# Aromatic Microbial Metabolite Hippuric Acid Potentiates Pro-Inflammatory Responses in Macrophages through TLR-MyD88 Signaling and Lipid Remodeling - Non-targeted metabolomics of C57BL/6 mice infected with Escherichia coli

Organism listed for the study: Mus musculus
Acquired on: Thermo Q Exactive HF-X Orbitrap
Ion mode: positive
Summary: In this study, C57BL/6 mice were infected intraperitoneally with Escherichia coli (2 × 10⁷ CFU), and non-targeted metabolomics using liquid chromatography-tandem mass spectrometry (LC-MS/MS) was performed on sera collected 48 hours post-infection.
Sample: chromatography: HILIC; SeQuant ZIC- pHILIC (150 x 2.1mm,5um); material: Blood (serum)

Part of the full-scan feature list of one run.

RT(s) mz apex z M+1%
409 156.0884 2.6e5 - -
409 63.0176 2.1e5 - -
409 212.9965 1.5e5 - -
409 83.0858 1.5e5 - -
409 114.0553 1.4e5 - -
409 211.1999 1.4e5 - -
409 200.0364 1.3e5 - -
409 110.1048 1.2e5 - -
409 213.1238 1.1e5 - -
409 150.0917 1.1e5 - -
409 181.1591 1.1e5 - -
409 227.1647 1.1e5 - -
410 217.1075 5.0e6 - -
410 155.0754 5.8e5 - -
410 139.0505 5.5e5 - -
410 157.0787 3.2e5 - -
410 157.0649 2.1e5 - -
410 104.0458 2.1e5 - -
410 132.0658 1.5e5 - -
410 186.1857 1.4e5 - -
410 69.0701 1.4e5 - -
411 124.0971 3.5e6 - -
411 53.0231 1.7e6 - -
411 125.1077 2.9e5 - -
411 126.0528 2.4e5 - -
411 80.9481 2.2e5 - -
411 464.1443 1.5e5 - -
411 207.1344 1.3e5 - -
411 106.0654 1.3e5 - -
411 251.0005 1.1e5 - -
412 292.0360 1.5e5 - -
412 53.2739 1.4e5 - -
413 168.1235 3.4e6 - -
413 53.0235 1.7e6 - -
414 318.9391 2.5e5 - -
414 295.9732 2.2e5 - -
414 104.0735 1.8e5 - -
414 205.1591 1.4e5 - -
414 244.1911 1.1e5 - -
414 252.1598 1.1e5 - -
414 150.1282 1.0e5 - -
416 59.0607 2.1e6 - -
416 213.0954 1.1e6 - -
416 195.0883 9.6e5 - -
416 212.1051 3.9e5 - -
416 244.1183 3.5e5 - -
416 193.1439 1.6e5 - -
416 331.1736 1.2e5 - -
417 212.0898 1.4e6 - -
417 214.0996 1.3e6 - -
417 125.0366 1.7e5 - -
417 417.9577 1.6e5 - -
417 154.0866 1.1e5 - -
418 313.9837 1.5e6 1 15
418 89.0599 1.1e6 - -
418 312.9874 4.6e5 - -
418 212.1204 4.0e5 - -
418 236.0065 2.7e5 - -
418 373.9506 1.8e5 - -
418 394.0466 1.3e5 - -
418 225.1853 1.2e5 - -
418 390.9648 1.1e5 - -
418 155.1183 1.1e5 - -
418 140.0110 1.1e5 - -
419 174.1606 3.4e5 - -
419 391.9611 3.1e5 - -
419 212.0784 2.8e5 - -
419 212.1126 2.6e5 - -
419 251.2010 1.4e5 - -
420 180.0871 1.2e5 - -
420 495.9352 1.1e5 - -
421 88.1123 2.2e5 - -
421 113.0712 1.1e5 - -
422 100.0396 1.8e5 - -
422 206.1027 1.0e5 - -
425 217.1803 1.6e5 - -
425 211.2002 1.4e5 - -
425 82.0654 1.4e5 - -
426 59.0607 2.2e6 - -
426 237.1854 1.1e5 - -
427 61.0400 2.2e6 - -
427 212.0839 2.3e5 - -
427 446.1204 1.4e5 - -
428 153.1588 1.5e5 - -
428 186.1858 1.0e5 - -
428 212.1649 1.0e5 - -
430 83.0606 1.0e6 - -
430 284.2952 1.1e5 - -
433 122.0847 1.8e6 - -
433 304.3004 1.3e5 - -
434 146.1179 1.3e5 - -
435 152.1285 4.7e6 - -
435 77.0914 3.3e6 - -
435 342.0448 2.3e5 - -
435 104.0728 1.7e5 - -
435 552.0608 1.5e5 - -
435 223.1698 1.1e5 - -
437 123.0970 1.2e6 - -
437 269.9768 2.0e5 - -
437 126.1034 1.5e5 - -
